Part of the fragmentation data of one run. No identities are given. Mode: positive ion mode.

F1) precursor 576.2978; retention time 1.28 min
84.0792 (13), 110.0705 (31), 120.0800 (55), 129.1014 (23), 155.0918 (21), 212.1378 (14), 216.0963 (13), 217.0837 (12), 217.1275 (43), 226.1156 (15), 235.1179 (23), 245.1290 (58), 261.1241 (18), 266.1246 (24), 276.1353 (32), 302.1505 (49), 314.1703 (100), 315.1714 (15), 318.1642 (38), 318.6652 (13), 331.1617 (61), 419.7206 (37), 420.2189 (15), 428.2140 (62), 429.2162 (13), 468.2439 (14), 470.2380 (11), 576.2949 (90)

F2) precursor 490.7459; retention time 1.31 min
110.0703 (10), 116.0696 (12), 120.0795 (7), 129.1017 (9), 217.1324 (4), 244.1283 (10), 245.1294 (8), 261.1224 (5), 341.1820 (6), 360.6878 (100), 361.1891 (36), 361.6890 (8), 488.2498 (7)

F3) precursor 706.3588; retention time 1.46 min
110.0698 (6), 155.0924 (6), 217.1180 (15), 235.1191 (9), 266.1251 (8), 314.1704 (18), 363.1770 (7), 576.3008 (100), 576.8021 (63), 577.3040 (21), 577.8051 (5)

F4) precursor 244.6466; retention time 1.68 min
84.0463 (11), 84.0782 (26), 86.0933 (23), 103.0550 (5), 110.0669 (6), 120.0805 (54), 121.0647 (5), 125.0729 (5), 129.1022 (13), 130.0635 (100), 131.0680 (14), 147.1123 (24), 154.0770 (4), 158.0952 (5), 197.1325 (5), 198.1261 (5), 217.1308 (32), 225.1244 (8), 226.1570 (14)

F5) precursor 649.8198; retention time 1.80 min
101.0688 (5), 110.0716 (8), 166.0602 (5), 176.0806 (6), 181.0981 (6), 193.1075 (5), 217.1176 (32), 221.1029 (16), 235.1207 (11), 266.1257 (5), 285.1017 (22), 310.1458 (8), 314.1711 (100), 315.1749 (21), 332.6533 (7), 363.1774 (8), 388.1685 (6), 391.1748 (5), 413.1591 (10), 493.2381 (20), 493.7356 (6), 494.2411 (7), 541.7584 (10), 542.2629 (7), 618.3187 (6), 647.2787 (5), 648.3131 (5), 649.8193 (99)

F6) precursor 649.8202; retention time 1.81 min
110.0706 (4), 155.0920 (6), 166.0598 (5), 176.0825 (6), 181.0980 (5), 193.1091 (6), 207.1241 (5), 217.1177 (26), 221.1028 (17), 235.1184 (10), 266.1249 (6), 285.1019 (12), 310.1401 (5), 314.1715 (100), 315.1737 (18), 332.6577 (5), 349.1601 (6), 363.1794 (5), 388.1721 (6), 413.1595 (12), 493.2380 (21), 493.7408 (7), 507.2654 (5), 541.7609 (9), 542.2635 (6), 617.8192 (5), 647.2753 (5), 649.8211 (83)

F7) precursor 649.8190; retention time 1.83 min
84.0441 (4), 110.0702 (8), 176.0824 (5), 181.0970 (5), 193.1086 (7), 207.1237 (4), 217.1180 (30), 221.1028 (17), 235.1168 (9), 266.1237 (7), 285.1028 (18), 310.1410 (6), 314.1706 (100), 315.1739 (17), 349.1589 (7), 363.1768 (9), 388.1671 (7), 391.1738 (5), 413.1604 (10), 493.2351 (18), 493.7412 (12), 494.2350 (6), 541.7646 (14), 542.2634 (6), 542.7656 (5), 617.8156 (4), 647.2811 (5), 649.8181 (83)

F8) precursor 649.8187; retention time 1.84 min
110.0695 (13), 155.0927 (7), 166.0580 (5), 176.0818 (7), 181.0968 (5), 183.1488 (7), 193.1073 (12), 207.1240 (5), 217.1172 (43), 218.1197 (8), 221.1041 (17), 235.1180 (17), 252.1424 (5), 266.1236 (14), 285.1011 (19), 294.1192 (5), 310.1421 (6), 314.1711 (100), 315.1717 (18), 349.1617 (15), 363.1786 (17), 388.1648 (6), 413.1580 (15), 493.2353 (23), 493.7395 (12), 541.7661 (13), 542.2633 (7), 649.8199 (81)

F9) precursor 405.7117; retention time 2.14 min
84.0434 (5), 84.0800 (5), 91.0530 (8), 119.0484 (8), 120.0802 (9), 129.1018 (12), 130.0497 (5), 136.0752 (100), 137.0781 (9), 147.0438 (12), 147.0761 (11), 180.0772 (6), 181.0970 (14), 227.1026 (4), 233.1654 (8), 244.1297 (43), 245.1326 (6), 292.1290 (7), 388.6849 (6), 391.1979 (8), 397.1981 (4), 405.7114 (7)

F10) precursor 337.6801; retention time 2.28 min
84.0438 (7), 130.0492 (15), 136.0753 (10), 143.1177 (75), 144.1208 (7), 147.0764 (19), 171.1128 (18), 227.1028 (10), 233.1293 (17), 244.1299 (100), 245.1330 (12), 261.1242 (15), 268.1659 (5)

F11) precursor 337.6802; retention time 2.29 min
84.0434 (8), 130.0493 (18), 136.0754 (13), 143.1178 (78), 144.1209 (5), 147.0764 (22), 171.1127 (19), 227.1033 (11), 233.1296 (20), 244.1297 (100), 245.1328 (11), 261.1239 (15), 268.1667 (4)

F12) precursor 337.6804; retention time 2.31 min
84.0436 (7), 130.0491 (19), 136.0755 (12), 143.1180 (75), 144.1212 (6), 147.0765 (19), 171.1130 (18), 227.1029 (13), 233.1288 (18), 244.1302 (100), 245.1328 (9), 261.1244 (15), 268.1667 (4)

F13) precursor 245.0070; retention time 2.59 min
98.0099 (8), 120.0205 (39), 121.0228 (4), 152.9881 (3), 153.9967 (29), 154.9986 (2), 172.0260 (4), 217.0257 (8), 245.0071 (100)

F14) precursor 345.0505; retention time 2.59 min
86.0529 (29), 110.0157 (100), 111.0179 (5), 116.0122 (34), 137.9974 (6), 165.9783 (6), 178.0454 (33), 183.0583 (7), 206.0259 (4), 217.0434 (7), 223.0452 (57), 224.0474 (6), 229.0409 (69), 230.0428 (8), 234.0097 (6), 251.0260 (84), 252.0285 (14)

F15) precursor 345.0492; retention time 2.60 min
86.0528 (24), 110.0155 (100), 111.0182 (4), 116.0117 (35), 137.9959 (5), 165.9792 (8), 178.0448 (32), 183.0583 (6), 217.0415 (7), 223.0445 (50), 224.0472 (7), 229.0406 (63), 230.0434 (8), 233.0202 (4), 234.0064 (5), 251.0251 (68), 252.0279 (10)

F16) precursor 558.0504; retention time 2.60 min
263.0075 (25), 264.0110 (4), 360.0122 (100), 361.0146 (20)

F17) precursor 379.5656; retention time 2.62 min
84.0117 (21), 102.0159 (48), 118.0410 (100), 120.0353 (32), 141.0482 (13), 143.0636 (56), 144.0687 (6), 169.0340 (15), 171.0483 (45), 183.0440 (18), 194.0506 (8), 197.0542 (6), 199.0343 (35), 217.0522 (78), 218.0547 (12), 227.0174 (50), 228.0204 (7), 229.0328 (36), 245.0363 (73), 246.0405 (12), 247.0367 (8), 268.0651 (48), 269.0695 (9), 316.0482 (9), 326.0492 (23), 342.0506 (8), 344.0528 (70), 345.0546 (14)

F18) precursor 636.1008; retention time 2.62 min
86.0633 (6), 116.0258 (13), 120.0347 (29), 136.0241 (15), 233.0412 (47), 233.0779 (11), 234.0437 (6), 261.0256 (58), 261.0614 (9), 262.0281 (8), 279.0301 (9), 358.0791 (14), 376.0464 (100), 377.0487 (24), 493.0978 (8), 521.0813 (11), 636.1036 (12)

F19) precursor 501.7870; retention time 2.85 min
86.0960 (53), 87.0975 (4), 119.0482 (5), 120.0802 (20), 127.0869 (13), 136.0749 (60), 148.0746 (4), 155.0816 (23), 183.1491 (8), 185.1652 (55), 186.1686 (6), 188.1421 (8), 213.1602 (48), 217.1353 (28), 228.1047 (5), 229.1544 (100), 230.1587 (13), 245.1275 (19), 246.1311 (5), 261.1247 (7), 286.1756 (15), 376.2264 (7), 383.2305 (52), 384.2340 (15), 387.7137 (4), 388.2123 (5), 399.2019 (22), 408.1920 (6)

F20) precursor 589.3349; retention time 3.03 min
134.0215 (5), 151.0488 (29), 152.0332 (9), 163.0507 (15), 184.0751 (31), 219.1125 (20), 229.1542 (26), 230.1598 (5), 236.1392 (38), 237.1308 (5), 245.1141 (8), 264.1353 (28), 319.1439 (7), 326.2068 (100), 327.2123 (13), 347.1367 (8)

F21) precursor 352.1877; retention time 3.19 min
123.0532 (12), 179.1178 (83), 180.1212 (8), 194.1156 (6), 207.1139 (4), 235.1078 (100), 236.1100 (13), 352.1875 (45)

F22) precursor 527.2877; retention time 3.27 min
145.0647 (4), 172.0750 (14), 200.0700 (100), 201.0739 (12), 229.1546 (20), 271.1443 (33), 272.1470 (5), 299.1390 (43), 300.1426 (10)

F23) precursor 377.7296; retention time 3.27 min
86.0944 (9), 116.0751 (8), 130.0495 (12), 132.0777 (12), 136.0648 (7), 142.0746 (12), 144.0461 (9), 145.0408 (8), 147.0776 (20), 151.0966 (8), 168.0788 (8), 169.1307 (16), 174.1257 (100), 178.0650 (7), 188.1440 (38), 194.1215 (7), 222.0900 (8), 231.1534 (8), 244.1292 (46), 245.1296 (7), 247.1140 (7), 261.1222 (7), 261.1458 (10), 273.1322 (8), 287.2115 (37), 315.2112 (60), 316.2112 (11), 334.1674 (8)

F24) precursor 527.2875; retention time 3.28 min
172.0742 (17), 185.0463 (7), 200.0701 (100), 201.0757 (9), 229.1529 (31), 271.1429 (31), 272.1471 (5), 299.1390 (44), 300.1410 (9)

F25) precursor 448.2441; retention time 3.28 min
86.0946 (12), 103.0510 (5), 118.0645 (4), 120.0799 (100), 121.0830 (14), 130.0629 (8), 132.1023 (4), 143.0824 (5), 156.0980 (5), 168.0789 (6), 169.0777 (19), 170.0607 (5), 170.0968 (11), 188.0727 (9), 206.1167 (11), 215.0815 (11), 215.1382 (4), 216.0965 (8), 217.0998 (6), 255.1176 (6), 265.1515 (7), 299.1278 (6), 331.1634 (9), 402.1808 (5), 420.1880 (22), 421.1960 (8), 446.2511 (4)

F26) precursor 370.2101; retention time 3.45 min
86.0935 (21), 149.0686 (10), 156.0789 (9), 178.0606 (55), 179.0667 (8), 184.0749 (15), 188.0555 (10), 197.1254 (7), 206.0537 (18), 217.1412 (9), 223.1294 (8), 225.1625 (16), 229.1545 (82), 232.1685 (12), 233.1280 (8), 241.0972 (8), 244.1335 (8), 251.1083 (12), 262.0838 (8), 268.1413 (8), 268.2080 (10), 269.1350 (24), 273.1340 (94), 274.1411 (15), 278.1689 (12), 283.1806 (9), 301.1281 (100), 329.1919 (9)

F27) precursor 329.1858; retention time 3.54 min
94.0293 (4), 115.0638 (4), 120.0394 (5), 147.0757 (4), 148.0747 (91), 169.0781 (4), 182.0991 (12), 197.1232 (6), 208.0971 (57), 208.1306 (4), 209.1033 (9), 239.1271 (4), 244.1294 (4), 245.1244 (5), 329.1901 (100)

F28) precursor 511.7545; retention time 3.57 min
120.0797 (12), 123.9747 (6), 126.0527 (8), 135.1174 (7), 140.0236 (5), 147.0748 (6), 152.9917 (5), 163.0133 (6), 171.1445 (6), 195.1527 (6), 199.1403 (5), 208.1058 (6), 244.1342 (6), 245.1125 (17), 279.0406 (16), 280.0595 (8), 293.0143 (6), 451.5462 (5), 458.2002 (6), 463.2964 (14), 466.1294 (5), 481.0853 (11), 491.2485 (9), 492.2421 (11), 492.7254 (6), 500.2469 (100), 500.7487 (42), 509.7433 (6)

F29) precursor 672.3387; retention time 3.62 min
120.0801 (4), 133.0618 (5), 136.0822 (6), 184.0759 (100), 185.0790 (14), 229.1559 (10), 233.1345 (13), 234.1306 (4), 239.1272 (5), 261.1236 (16), 262.1248 (4), 269.1635 (27), 270.1763 (8), 271.1783 (4), 294.1759 (4), 297.1605 (45), 376.1864 (57), 377.1927 (6), 670.3145 (5)

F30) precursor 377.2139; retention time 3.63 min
86.0983 (27), 107.0520 (18), 131.0459 (26), 133.0787 (23), 134.0301 (15), 144.0807 (23), 148.0758 (97), 162.0914 (23), 163.0851 (23), 165.1028 (18), 166.0833 (42), 166.1580 (18), 179.1546 (19), 181.0814 (20), 207.1396 (16), 217.1304 (22), 220.0669 (20), 221.1648 (35), 228.1092 (18), 242.0803 (100), 245.1259 (22), 256.1170 (16), 257.0927 (24), 288.1622 (18), 315.1433 (20), 344.7017 (19), 364.6680 (19), 375.2142 (27)

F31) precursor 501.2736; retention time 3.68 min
96.0420 (5), 116.0698 (7), 119.0441 (4), 136.0754 (100), 137.0773 (17), 154.0726 (5), 155.0808 (10), 182.0383 (4), 184.1332 (5), 201.1074 (4), 217.1353 (10), 229.1563 (28), 245.1249 (11), 245.1563 (6), 251.1037 (5), 260.1062 (4), 269.1714 (4), 286.1750 (6), 314.1711 (5), 324.1643 (4), 375.2053 (9), 383.2267 (30), 394.1882 (4), 399.2002 (15), 472.2445 (8), 480.2379 (4), 498.2709 (5)

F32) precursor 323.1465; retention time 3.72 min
80.9718 (3), 86.1001 (4), 96.0769 (3), 98.9733 (4), 120.0773 (3), 128.0502 (4), 129.0768 (3), 138.0761 (4), 147.0768 (3), 149.0784 (3), 177.1075 (4), 183.0951 (3), 185.0694 (3), 216.1202 (3), 224.0415 (3), 228.0448 (3), 230.1603 (4), 251.1235 (18), 252.1327 (3), 260.0700 (3), 263.1320 (4), 267.2630 (3), 278.1894 (3), 285.1422 (3), 301.1196 (3), 306.1362 (3), 317.1130 (4), 323.1456 (100)

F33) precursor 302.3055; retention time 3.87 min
89.9392 (4), 101.1059 (4), 120.0801 (6), 126.0512 (5), 127.0370 (3), 163.1216 (4), 197.0473 (4), 197.1310 (4), 199.0817 (4), 204.9552 (4), 211.0750 (4), 216.0933 (6), 217.1044 (6), 231.1061 (6), 244.1294 (5), 248.1327 (3), 252.1314 (9), 261.0337 (9), 261.1609 (3), 268.1156 (7), 278.1257 (5), 302.3080 (100)

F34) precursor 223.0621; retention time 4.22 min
85.0870 (18), 95.0853 (22), 115.0345 (35), 116.0051 (26), 120.0816 (32), 123.0848 (31), 159.9693 (25), 168.9151 (29), 179.1268 (38), 180.8103 (26), 182.9247 (22), 183.0259 (23), 186.0301 (40), 189.0213 (16), 190.9992 (19), 197.0126 (16), 197.1133 (12), 207.0306 (42), 207.1646 (22), 208.0355 (23), 209.0120 (49), 219.1426 (35), 223.0658 (100)

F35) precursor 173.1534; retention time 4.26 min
81.0674 (8), 87.0764 (8), 89.0601 (11), 92.9502 (7), 101.0539 (6), 103.0750 (24), 104.0783 (9), 107.0662 (7), 109.9822 (6), 118.0522 (6), 118.0946 (10), 122.0162 (12), 125.0953 (7), 131.1008 (8), 143.9729 (7), 150.0115 (13), 151.9393 (10), 152.0633 (9), 153.1164 (7), 158.0007 (8), 161.0210 (10), 165.9554 (8), 166.0087 (6), 168.0673 (11), 171.0193 (9), 173.1558 (100)

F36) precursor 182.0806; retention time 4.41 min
85.0621 (10), 112.0933 (7), 119.0468 (6), 121.0755 (18), 123.0886 (12), 125.0682 (8), 126.0794 (11), 127.1122 (7), 133.0787 (8), 139.0616 (7), 139.9581 (7), 140.0692 (19), 140.9434 (6), 142.0156 (7), 147.0549 (9), 149.0118 (7), 151.1147 (6), 153.1438 (14), 154.0581 (7), 155.9731 (8), 163.1227 (6), 164.0709 (17), 165.1049 (14), 167.0886 (11), 167.1082 (10), 172.0250 (8), 177.0162 (12), 182.0780 (100)

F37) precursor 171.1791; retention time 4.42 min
86.0965 (18), 88.9528 (6), 111.0387 (7), 130.1038 (10), 136.9852 (6), 143.9939 (3), 150.0152 (6), 154.1191 (10), 158.0080 (8), 171.1781 (100)

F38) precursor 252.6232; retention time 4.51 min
85.0317 (19), 102.9235 (8), 105.0007 (14), 110.0724 (13), 115.0525 (14), 118.9190 (14), 122.9164 (12), 123.1108 (8), 136.9285 (14), 154.9416 (100), 167.1245 (12), 172.9525 (62), 184.0872 (11), 190.9645 (30), 195.1099 (23), 195.9622 (7), 208.9647 (8), 209.0819 (10), 210.9020 (9), 210.9734 (12), 211.1461 (10), 212.1694 (13), 213.9196 (9), 217.1923 (14), 224.9912 (10), 228.9676 (17), 229.0166 (10), 246.9881 (21)

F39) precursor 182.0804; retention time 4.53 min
85.0721 (8), 95.0575 (9), 99.0468 (10), 110.0737 (9), 121.0741 (9), 122.0531 (6), 123.0867 (11), 127.0733 (10), 135.0901 (10), 137.0759 (9), 138.0624 (11), 139.0386 (6), 139.0773 (7), 140.0692 (19), 140.9807 (7), 147.0702 (12), 153.1424 (6), 155.1087 (6), 156.0747 (9), 156.1334 (7), 159.9714 (16), 164.0704 (7), 165.0755 (7), 166.0144 (9), 166.1033 (10), 168.0919 (16), 169.0518 (8), 182.0827 (100)

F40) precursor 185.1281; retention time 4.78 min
86.0880 (38), 99.0554 (52), 101.9506 (50), 114.9597 (57), 118.9606 (48), 125.9926 (43), 127.9771 (43), 130.0571 (67), 132.9647 (69), 133.9731 (48), 138.0237 (67), 140.1037 (100), 143.9926 (57), 145.9543 (50), 157.1336 (60), 159.9670 (50), 161.9684 (60), 162.0051 (93), 163.1014 (50), 165.1186 (36), 166.0611 (71), 166.1020 (74), 166.9803 (67), 169.1082 (36), 173.0050 (60), 173.0834 (88), 179.9723 (43), 182.0664 (76)

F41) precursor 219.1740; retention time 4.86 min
110.9724 (5), 112.0309 (5), 119.0852 (5), 135.0865 (6), 135.9283 (4), 148.9771 (5), 149.0071 (9), 158.0847 (5), 159.0854 (4), 161.0098 (5), 171.9771 (4), 176.9986 (8), 177.1212 (6), 182.0850 (4), 200.0350 (3), 203.1444 (6), 210.9119 (5), 219.1759 (100)

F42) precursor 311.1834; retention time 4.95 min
84.0808 (9), 84.9582 (14), 102.0375 (9), 117.9957 (7), 126.0552 (5), 133.0632 (5), 137.1050 (9), 146.0619 (5), 156.0677 (5), 191.8251 (5), 194.9251 (6), 196.0963 (5), 209.0924 (11), 211.0363 (5), 212.1525 (8), 213.9417 (9), 234.9956 (6), 253.1724 (7), 258.0886 (8), 259.9238 (6), 289.1127 (7), 291.1003 (7), 291.1360 (6), 304.9244 (5), 307.0494 (7), 307.8922 (7), 307.9965 (5), 311.1818 (100)

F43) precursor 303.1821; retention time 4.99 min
90.9756 (13), 99.9850 (11), 101.0632 (12), 118.9988 (9), 121.0142 (19), 139.0177 (16), 153.0019 (17), 155.0196 (18), 162.0390 (19), 171.0097 (15), 184.1155 (9), 199.1352 (11), 216.1025 (11), 221.0932 (13), 223.0697 (13), 237.1124 (11), 243.0896 (11), 244.0886 (11), 245.1317 (9), 255.0213 (16), 260.1191 (11), 261.0042 (9), 261.1233 (10), 277.3133 (10), 285.1694 (16), 290.1670 (12), 295.0297 (9), 303.1794 (100)

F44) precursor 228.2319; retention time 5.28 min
90.9767 (4), 102.0908 (5), 113.1077 (4), 116.0727 (5), 125.0642 (4), 139.9983 (4), 150.9511 (5), 153.1008 (3), 162.9989 (6), 163.9628 (5), 181.0106 (4), 181.0991 (11), 181.9502 (5), 182.9917 (6), 198.9064 (6), 200.9719 (2), 204.9534 (2), 210.1496 (3), 224.1597 (7), 228.2325 (100)

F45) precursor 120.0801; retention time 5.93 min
78.9839 (20), 88.0005 (6), 91.0537 (8), 95.0479 (5), 97.0142 (8), 104.0574 (7), 105.0465 (8), 114.9788 (6), 120.0802 (100)

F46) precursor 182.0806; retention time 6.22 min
97.9666 (10), 97.9926 (9), 120.0663 (9), 122.0709 (6), 125.0743 (26), 135.9576 (12), 136.0892 (10), 137.0975 (7), 138.0672 (16), 141.0516 (9), 147.0813 (9), 152.0783 (9), 152.0976 (11), 153.1343 (5), 154.0309 (7), 155.1155 (7), 155.1557 (7), 156.0642 (8), 156.1413 (10), 164.0715 (47), 164.1126 (7), 164.1346 (11), 182.0836 (100)

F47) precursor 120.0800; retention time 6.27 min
78.9288 (3), 78.9843 (6), 85.0047 (5), 91.0540 (9), 96.9404 (8), 96.9947 (6), 105.0675 (6), 110.0166 (7), 120.0801 (100)

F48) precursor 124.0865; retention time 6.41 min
96.0360 (13), 110.0465 (7), 124.0847 (100)

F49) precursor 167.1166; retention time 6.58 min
82.0586 (6), 84.9615 (8), 93.0677 (11), 107.0554 (14), 119.0592 (14), 120.0826 (66), 124.0747 (14), 124.0897 (16), 125.9688 (7), 125.9838 (18), 131.0466 (16), 132.0188 (11), 137.1065 (17), 138.0721 (15), 139.1113 (18), 145.0789 (7), 149.0617 (13), 149.1077 (17), 161.9668 (7), 167.1182 (100)

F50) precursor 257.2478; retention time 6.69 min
85.0891 (6), 86.1050 (8), 90.9775 (6), 103.0730 (14), 110.0630 (9), 112.0309 (6), 115.0744 (8), 120.0816 (13), 121.1006 (7), 125.0967 (14), 125.1233 (7), 139.0952 (5), 168.9923 (8), 178.1492 (8), 189.0652 (12), 191.1598 (18), 197.1310 (14), 199.1113 (7), 205.1966 (10), 215.1703 (7), 228.8993 (7), 233.8881 (8), 248.9046 (8), 251.8518 (9), 253.8861 (5), 257.2462 (100)

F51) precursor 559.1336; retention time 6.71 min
118.0873 (6), 120.0796 (6), 152.0704 (8), 155.0818 (10), 174.9460 (7), 184.9794 (8), 195.0720 (6), 199.1310 (7), 223.0642 (6), 225.0460 (12), 229.1180 (6), 259.1111 (6), 263.1431 (11), 264.1356 (6), 267.0116 (9), 268.9889 (10), 269.9905 (6), 280.9469 (6), 301.2088 (15), 302.2174 (6), 320.9627 (6), 345.1998 (6), 358.0684 (6), 423.0469 (8), 490.1751 (7), 513.8754 (7), 535.1865 (6), 559.1309 (100)

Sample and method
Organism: Hafnia alvei
Acquired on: maXis 4G
Study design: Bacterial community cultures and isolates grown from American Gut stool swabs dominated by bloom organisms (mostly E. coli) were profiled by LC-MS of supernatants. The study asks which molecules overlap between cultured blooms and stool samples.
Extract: solid-phase extraction, methanol eluate
Medium: tryptic soy broth
Material: culture supernatant
Dataset: AMG Bloom Attack
Keywords: bacteria, cultures, bloom
Repository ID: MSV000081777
